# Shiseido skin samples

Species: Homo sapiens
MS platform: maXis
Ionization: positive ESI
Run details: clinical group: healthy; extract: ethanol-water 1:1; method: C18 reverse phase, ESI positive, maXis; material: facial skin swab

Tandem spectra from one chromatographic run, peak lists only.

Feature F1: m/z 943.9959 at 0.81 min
943.9867 100
828.6761 8
608.8111 6
852.6567 6
552.7496 5
673.2370 5
682.6819 5
666.6355 5
885.2531 4
300.1019 3
706.7991 3
598.9651 3
876.6669 3

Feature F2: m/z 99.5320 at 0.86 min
97.0300 100
88.0230 97

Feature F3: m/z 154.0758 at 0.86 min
154.0755 100
105.0377 19
114.0301 12
106.9932 10
125.0593 9
133.9784 9
116.0082 7
151.0406 7
133.0169 7
135.9833 6

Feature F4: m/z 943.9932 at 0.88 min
943.9867 100
542.3615 10
173.0612 6
566.9346 6
786.7499 5
157.0827 4
912.5886 4
681.3397 4
730.0383 3
793.1633 1

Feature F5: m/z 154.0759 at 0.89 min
154.0747 100
96.0314 24
136.1015 20
151.0285 13
137.1094 12
114.0479 11
124.9732 10
144.0341 10
115.0083 10
105.0379 10
107.9671 8
115.9658 8
133.0115 7
121.0287 7
98.9744 6
110.9733 6
134.9437 5
118.0940 5

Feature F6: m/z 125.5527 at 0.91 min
99.0023 100
108.9894 58
106.9917 57
84.9582 36

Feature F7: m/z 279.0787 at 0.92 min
251.0800 100
209.0729 57
233.0691 56
237.0706 49
219.0630 43
207.0560 32
102.0626 27
117.0865 24
175.1370 23
255.0900 23
208.0688 22
252.0810 22
145.0190 19
142.0857 19
253.0855 18
233.9045 18
173.0451 15
225.0654 10

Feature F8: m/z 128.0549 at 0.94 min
99.0046 100
87.0260 84
114.0420 67
86.0623 65
117.0102 54
105.0403 51

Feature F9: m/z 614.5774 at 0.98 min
154.0744 100
547.5252 96
307.1458 42
532.4662 33
346.9918 22
455.6813 18
479.0348 18
422.9825 15
551.4681 14
319.9325 12
446.8477 9
314.8582 5
497.0498 5

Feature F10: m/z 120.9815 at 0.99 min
84.9612 100
102.9731 40
88.0222 30

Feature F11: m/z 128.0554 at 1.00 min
114.0442 100
96.0333 25
87.0322 16
126.0511 15
106.0353 14
109.0623 14
116.0120 12
115.0071 11
116.8606 5

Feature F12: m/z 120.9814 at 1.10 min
84.9615 100
102.9681 56
120.9787 52

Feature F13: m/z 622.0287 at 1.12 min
622.0226 100
541.0123 18
270.8125 16
115.0753 13
254.9320 11
288.9261 11
558.0524 11
393.9655 10
435.9871 10
230.9243 10
413.2641 10
291.9370 9
351.9700 9
558.0141 9
245.9348 8
478.0173 8
448.7700 8
333.9436 8

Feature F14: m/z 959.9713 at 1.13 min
959.9744 100
957.9790 14
863.8326 14
637.7334 11
188.0725 11
664.1704 11
669.7514 10
751.8511 10
447.8120 9
867.7429 9
655.6839 9
704.7009 8
826.9401 8
826.0131 7
778.7220 7
901.9847 7
949.9755 7
789.9857 7

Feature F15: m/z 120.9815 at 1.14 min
84.9598 100
102.9699 90
120.9837 42
109.8737 5
108.9810 5

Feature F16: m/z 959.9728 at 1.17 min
959.9832 100
679.7541 27
451.4894 22
157.0840 20
389.9581 19
728.2737 19
732.8166 16
957.9885 16
713.9789 16
609.6831 15
868.6468 14
602.2923 13
636.0610 12
351.2576 11
863.9618 10
632.6497 6
406.2888 5

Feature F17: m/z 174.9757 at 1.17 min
174.9760 100
156.9620 53
154.0651 27
158.0022 26
138.9634 25
157.9729 17

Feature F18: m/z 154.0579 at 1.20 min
154.0582 100
131.0022 26
142.9819 18
117.9948 14
116.9834 13

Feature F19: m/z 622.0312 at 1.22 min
622.0297 100
225.9280 12
246.9178 11
415.9798 9
502.2993 8
275.9254 7
329.9688 7
338.0522 7
352.9924 7
353.9566 7
312.9961 6
235.0098 5
373.9655 5
245.9302 5
289.9372 5
272.9391 5
309.9493 4
394.9705 4

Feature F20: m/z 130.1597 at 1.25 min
130.1610 100
83.0860 12

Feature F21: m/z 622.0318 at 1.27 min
622.0303 100
537.8861 11
186.9615 10
475.9917 10
285.9620 9
246.9276 9
393.9785 9
290.9575 8
247.9314 8
398.9735 8
252.9387 8
558.0191 8
572.2618 7
207.9462 7
245.9388 6
308.9000 6
350.9488 6
602.0364 5

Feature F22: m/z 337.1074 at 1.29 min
337.1077 100
233.0172 29
108.0734 28
193.1287 22
133.0876 21
291.0115 20
319.1335 15
335.1756 15
308.8997 10
204.0685 8
198.9093 5
330.0019 5
236.9919 4

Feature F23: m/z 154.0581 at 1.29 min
154.0565 100
133.9785 32
132.0613 21
109.0065 16
101.9584 15
93.0280 11

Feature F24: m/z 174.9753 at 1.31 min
154.0563 100
156.9667 81
125.0043 67
158.0180 52
106.9922 50
138.0742 14
155.0781 8
157.9953 7

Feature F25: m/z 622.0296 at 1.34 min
622.0239 100
477.9967 12
308.8944 8
246.9186 7
337.1022 7
431.9960 6
401.3819 6
414.9617 6
249.8976 6
558.0231 6
455.9845 6
478.9818 6
415.2101 6
242.0098 6
229.9324 5
329.9590 5
335.9984 5
227.9272 5

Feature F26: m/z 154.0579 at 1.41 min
154.0566 100
132.0443 22
97.0112 18
116.9725 16
107.0257 11
113.9590 3

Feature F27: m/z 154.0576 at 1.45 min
154.0594 100
129.9804 17
125.0084 16
132.0419 16
106.0669 16
136.0752 16
116.9747 13
106.9895 12

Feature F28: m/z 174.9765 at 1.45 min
174.9801 100
154.0527 24
103.0416 19
125.0042 15
156.0189 6

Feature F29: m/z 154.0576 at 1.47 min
154.0584 100
132.0450 27
100.9898 15
106.9923 14
136.0743 13

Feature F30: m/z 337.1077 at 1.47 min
337.1082 100
312.9248 35
308.9159 33
236.8678 26
252.9624 25
335.1684 25
317.9335 21
320.2059 19
247.9318 18
311.9164 16
316.9320 16
309.2442 12
331.2052 10
